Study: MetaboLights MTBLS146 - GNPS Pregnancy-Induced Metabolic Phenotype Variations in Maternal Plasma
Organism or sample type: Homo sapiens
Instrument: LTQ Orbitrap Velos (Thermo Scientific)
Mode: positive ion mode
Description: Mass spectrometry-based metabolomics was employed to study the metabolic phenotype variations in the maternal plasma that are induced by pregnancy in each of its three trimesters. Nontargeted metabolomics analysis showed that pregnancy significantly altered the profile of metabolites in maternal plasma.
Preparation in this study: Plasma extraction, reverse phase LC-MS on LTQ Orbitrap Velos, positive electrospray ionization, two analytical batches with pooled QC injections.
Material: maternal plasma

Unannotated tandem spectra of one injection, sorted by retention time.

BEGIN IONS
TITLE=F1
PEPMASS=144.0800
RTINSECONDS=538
58.030 2
70.999 2
84.109 12
85.106 8
86.088 1
97.097 2
98.134 12
99.088 18
102.082 4
111.148 2
112.071 30
115.111 2
116.120 8
126.053 18
127.065 100
128.107 3
END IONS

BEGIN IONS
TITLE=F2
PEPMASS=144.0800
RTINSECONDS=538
84.098 9
85.055 3
101.068 3
102.117 3
103.031 2
109.040 1
112.054 24
113.142 2
123.139 2
127.062 100
129.167 1
END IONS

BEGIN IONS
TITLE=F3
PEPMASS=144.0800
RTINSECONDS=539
57.921 2
85.087 1
99.117 35
100.105 2
101.079 7
102.058 6
109.129 3
111.124 4
112.102 41
113.121 3
115.074 6
117.140 5
126.103 19
127.043 100
130.159 1
END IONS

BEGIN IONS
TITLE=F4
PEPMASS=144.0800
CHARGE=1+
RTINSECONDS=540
69.058 2
71.091 1
84.110 14
84.990 3
99.102 30
100.019 1
101.039 4
102.084 4
107.067 2
111.058 4
112.046 37
113.018 4
114.985 1
116.111 13
117.102 7
126.051 17
127.023 100
128.042 2
129.143 2
END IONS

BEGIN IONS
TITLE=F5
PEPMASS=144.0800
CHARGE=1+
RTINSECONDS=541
85.067 4
99.073 32
100.040 2
101.048 5
102.076 6
109.144 4
111.089 7
112.074 38
113.133 4
115.018 5
116.095 11
117.047 8
126.063 17
127.031 100
END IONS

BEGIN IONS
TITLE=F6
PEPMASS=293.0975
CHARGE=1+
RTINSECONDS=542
88.110 1
114.098 3
132.120 100
134.075 3
204.047 2
247.120 61
249.172 1
261.208 2
263.169 2
275.208 3
END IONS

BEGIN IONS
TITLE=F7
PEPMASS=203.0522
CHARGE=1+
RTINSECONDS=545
83.048 3
84.942 74
102.978 23
105.069 4
107.058 4
110.999 15
112.141 3
113.095 6
116.115 13
121.146 10
129.001 18
130.127 4
131.043 24
132.072 16
133.078 12
139.055 5
143.101 18
145.081 7
147.065 15
150.093 7
156.990 79
158.170 14
159.089 26
160.140 30
161.115 16
162.162 4
167.166 3
171.025 61
172.063 6
172.959 72
174.097 22
175.028 33
183.099 3
185.077 100
188.076 29
189.112 3
END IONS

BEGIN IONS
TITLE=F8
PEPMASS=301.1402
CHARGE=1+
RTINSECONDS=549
157.169 1
171.014 9
185.043 2
189.135 2
200.992 4
215.030 1
223.065 2
227.237 1
228.199 1
229.059 2
241.222 2
243.300 2
245.116 100
246.041 1
255.050 9
256.208 5
257.111 18
258.132 3
265.200 3
268.206 1
269.133 6
271.322 1
272.218 1
273.331 3
283.238 12
284.176 3
285.204 1
END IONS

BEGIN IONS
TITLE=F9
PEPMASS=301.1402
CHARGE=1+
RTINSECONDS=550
170.992 10
185.011 3
189.105 3
200.981 6
213.183 1
223.204 1
226.934 2
228.220 1
229.091 4
233.271 1
239.247 2
240.201 1
241.232 2
242.097 1
243.220 3
245.131 100
247.150 2
253.309 1
254.135 1
255.150 10
256.146 6
257.124 25
258.175 2
265.157 3
268.257 1
269.157 5
272.328 2
273.168 2
282.080 1
283.183 17
284.350 4
END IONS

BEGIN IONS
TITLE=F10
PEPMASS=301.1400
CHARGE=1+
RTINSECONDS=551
139.106 1
163.169 1
171.008 13
185.005 2
189.006 4
199.105 1
200.104 1
201.017 7
213.137 1
215.187 1
223.173 2
225.050 1
227.216 2
229.051 3
239.026 1
241.139 3
243.170 5
245.142 100
247.033 1
254.109 2
255.114 14
257.120 25
258.234 2
265.235 3
268.258 2
269.158 8
270.232 4
271.207 2
273.186 1
279.696 1
282.235 3
283.185 15
284.137 4
END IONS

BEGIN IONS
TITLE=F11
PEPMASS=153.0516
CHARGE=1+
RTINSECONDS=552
71.068 1
79.022 3
93.127 16
97.103 9
107.116 17
109.143 13
111.086 19
112.085 2
117.117 3
121.075 100
125.146 61
135.047 91
136.052 9
137.120 1
138.148 4
139.131 12
END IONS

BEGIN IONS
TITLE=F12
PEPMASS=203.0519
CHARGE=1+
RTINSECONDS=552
69.896 3
85.035 43
88.114 2
103.029 17
105.113 2
130.105 8
131.094 19
132.135 20
133.154 6
134.102 2
135.057 2
139.148 4
143.115 36
145.126 7
146.188 4
147.163 16
150.110 14
156.205 2
157.147 72
158.149 11
159.143 34
160.131 49
161.114 22
167.101 7
171.089 41
172.178 6
173.003 100
174.054 12
175.140 38
176.062 3
185.062 76
186.129 6
187.132 5
188.190 18
END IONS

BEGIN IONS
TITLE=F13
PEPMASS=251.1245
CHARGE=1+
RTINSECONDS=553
151.167 1
163.127 2
175.147 1
191.093 7
193.176 2
194.175 2
205.135 8
206.177 4
207.068 5
209.138 3
219.058 20
220.149 1
221.092 3
223.063 100
224.147 2
233.129 17
236.048 1
237.092 3
END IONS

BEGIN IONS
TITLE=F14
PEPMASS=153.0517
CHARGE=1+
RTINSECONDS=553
71.079 2
83.048 6
93.087 14
97.119 6
109.095 14
110.127 3
121.021 80
122.002 2
122.984 2
125.086 61
126.141 1
135.060 100
136.008 13
139.017 7
END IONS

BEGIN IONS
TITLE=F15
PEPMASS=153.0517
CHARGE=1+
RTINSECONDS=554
67.100 3
69.033 1
81.105 6
83.091 5
93.072 13
95.107 5
97.114 8
107.074 16
111.070 18
121.037 100
122.121 3
123.024 3
125.076 46
133.092 3
135.071 87
136.124 5
139.025 9
150.072 1
END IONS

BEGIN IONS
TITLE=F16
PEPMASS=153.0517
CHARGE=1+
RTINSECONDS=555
67.033 1
71.077 1
81.112 5
83.113 6
97.112 8
99.015 2
107.107 14
108.085 1
109.100 10
111.096 14
121.070 91
123.042 2
124.128 1
125.071 52
135.080 100
136.158 11
138.157 2
139.027 9
END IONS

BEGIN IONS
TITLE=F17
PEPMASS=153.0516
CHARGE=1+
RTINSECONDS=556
93.117 12
95.058 5
97.119 5
109.144 7
111.127 14
117.120 2
121.054 100
122.119 3
123.050 4
125.089 43
126.158 1
130.036 2
134.142 2
135.102 95
136.143 9
137.132 2
139.091 6
145.947 2
END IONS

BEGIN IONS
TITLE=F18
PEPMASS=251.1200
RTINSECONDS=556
167.104 1
175.061 1
191.075 5
194.142 1
195.223 1
205.026 9
206.209 3
207.048 5
208.102 1
208.973 5
215.222 1
218.996 19
221.062 1
223.010 100
233.167 10
236.807 3
END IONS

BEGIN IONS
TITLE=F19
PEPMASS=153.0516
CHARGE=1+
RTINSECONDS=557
69.102 2
85.101 1
93.112 8
95.088 5
97.112 6
107.139 12
111.124 13
121.027 100
122.078 2
123.032 2
125.089 38
135.090 85
136.062 8
139.105 7
END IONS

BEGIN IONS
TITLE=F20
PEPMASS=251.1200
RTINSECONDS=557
175.105 1
189.061 1
190.990 5
193.060 1
194.214 2
195.120 1
204.991 8
206.102 2
207.094 5
208.124 1
208.973 3
215.130 2
219.002 16
222.988 100
233.143 11
237.191 3
END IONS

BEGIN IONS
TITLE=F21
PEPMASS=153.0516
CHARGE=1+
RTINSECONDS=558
67.096 2
79.079 3
81.102 3
82.995 6
93.112 10
96.110 1
109.126 10
116.980 2
121.073 100
123.143 2
125.088 53
135.066 87
136.118 6
139.069 7
END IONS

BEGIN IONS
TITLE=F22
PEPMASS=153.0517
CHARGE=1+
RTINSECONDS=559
111.082 17
117.069 1
121.091 100
123.093 6
125.085 45
125.936 1
135.069 96
136.167 8
138.152 2
139.107 6
END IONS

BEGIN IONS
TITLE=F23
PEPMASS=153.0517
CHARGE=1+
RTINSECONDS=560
67.020 1
71.095 2
83.075 5
108.127 1
109.137 10
111.149 12
117.135 1
121.049 100
123.059 4
124.028 2
125.071 37
126.155 1
135.069 79
136.086 6
139.062 9
END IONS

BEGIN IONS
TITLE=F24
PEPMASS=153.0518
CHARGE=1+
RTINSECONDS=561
67.089 2
81.067 3
85.119 1
95.129 5
107.124 9
109.128 9
112.154 1
121.046 100
123.018 5
125.068 39
135.095 75
136.040 5
138.971 7
END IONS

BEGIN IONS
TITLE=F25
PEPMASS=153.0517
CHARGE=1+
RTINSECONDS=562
57.084 1
81.111 6
83.065 7
93.099 11
97.098 7
110.104 1
121.055 100
124.151 2
125.087 34
135.095 81
136.135 5
138.967 8
END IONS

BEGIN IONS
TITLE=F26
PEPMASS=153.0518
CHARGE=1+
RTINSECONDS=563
83.023 6
95.082 7
97.107 4
107.074 17
109.122 10
110.033 2
117.125 2
121.058 100
122.136 1
123.102 4
125.096 36
134.155 2
135.098 77
136.164 3
139.137 6
END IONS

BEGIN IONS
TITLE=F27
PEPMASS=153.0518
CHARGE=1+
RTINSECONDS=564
57.087 2
71.095 1
79.099 2
95.131 4
107.131 11
109.099 8
111.101 18
121.049 100
122.125 1
123.024 4
125.081 38
135.084 68
136.044 4
137.166 1
139.093 8
END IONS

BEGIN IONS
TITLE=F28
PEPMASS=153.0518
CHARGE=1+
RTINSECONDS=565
79.060 3
95.113 5
97.111 6
107.105 16
109.134 9
111.121 12
117.137 1
121.048 100
122.021 1
123.074 3
125.099 42
135.036 66
136.100 4
137.121 2
138.988 13
END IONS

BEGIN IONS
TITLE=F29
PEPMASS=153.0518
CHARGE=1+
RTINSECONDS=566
83.108 5
93.117 11
97.121 5
110.143 2
121.109 100
123.062 5
124.125 1
125.135 35
135.117 59
136.106 5
139.122 6
END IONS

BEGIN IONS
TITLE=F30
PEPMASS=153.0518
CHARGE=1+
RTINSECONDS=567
79.095 2
83.047 3
97.073 4
107.088 15
109.123 7
111.077 14
121.031 100
121.942 2
122.982 2
125.093 37
130.040 2
135.066 67
136.109 6
138.067 2
139.038 10
END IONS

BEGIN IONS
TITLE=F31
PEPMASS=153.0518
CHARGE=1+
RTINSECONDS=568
71.099 1
83.053 5
93.131 8
97.119 4
107.100 13
109.115 7
110.144 1
111.116 17
121.058 100
121.955 1
123.055 3
125.098 41
130.136 1
135.080 66
136.103 4
139.101 6
END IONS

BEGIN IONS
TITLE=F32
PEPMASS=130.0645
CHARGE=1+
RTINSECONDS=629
83.060 2
84.089 100
86.118 7
87.108 7
88.118 10
100.022 3
100.960 5
109.088 3
111.018 1
112.075 23
END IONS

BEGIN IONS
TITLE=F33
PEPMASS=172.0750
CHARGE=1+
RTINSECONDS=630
55.021 39
88.079 6
89.110 5
116.149 2
130.089 100
131.014 1
139.955 2
144.170 3
154.087 20
155.156 7
157.197 1
END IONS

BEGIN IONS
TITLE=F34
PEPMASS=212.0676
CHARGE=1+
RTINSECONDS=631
96.118 5
105.115 5
111.058 13
125.139 3
128.158 11
129.142 7
131.142 3
134.064 4
137.144 11
138.160 7
141.156 7
144.164 6
152.098 8
153.170 12
155.153 5
156.092 5
159.194 2
165.157 7
166.162 21
167.183 8
168.084 54
169.163 5
170.222 6
175.126 9
176.229 11
179.192 14
181.160 29
183.155 18
184.132 9
186.148 4
193.124 34
194.141 100
197.199 5
END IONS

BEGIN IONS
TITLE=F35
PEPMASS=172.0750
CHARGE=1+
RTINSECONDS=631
55.023 39
88.116 4
116.146 1
130.097 100
131.146 1
140.056 2
144.168 4
145.079 1
154.096 22
155.128 8
END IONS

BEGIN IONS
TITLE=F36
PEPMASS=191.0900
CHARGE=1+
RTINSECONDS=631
130.105 57
131.087 88
161.040 1
172.136 33
173.075 100
END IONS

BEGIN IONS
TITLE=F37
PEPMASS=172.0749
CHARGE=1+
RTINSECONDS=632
55.005 35
88.111 7
130.074 100
140.116 1
144.109 3
145.178 2
154.052 18
155.068 3
END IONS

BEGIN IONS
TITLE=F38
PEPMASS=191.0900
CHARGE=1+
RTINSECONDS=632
130.110 57
131.061 90
161.061 1
172.050 32
173.053 100
END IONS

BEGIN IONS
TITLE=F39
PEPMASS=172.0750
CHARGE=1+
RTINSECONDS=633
55.020 36
126.146 1
130.076 100
131.163 2
140.134 2
145.106 1
154.121 20
155.199 6
END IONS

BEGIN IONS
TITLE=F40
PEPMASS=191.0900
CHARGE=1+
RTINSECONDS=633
130.096 53
131.094 88
148.104 1
160.956 2
172.082 32
173.058 100
END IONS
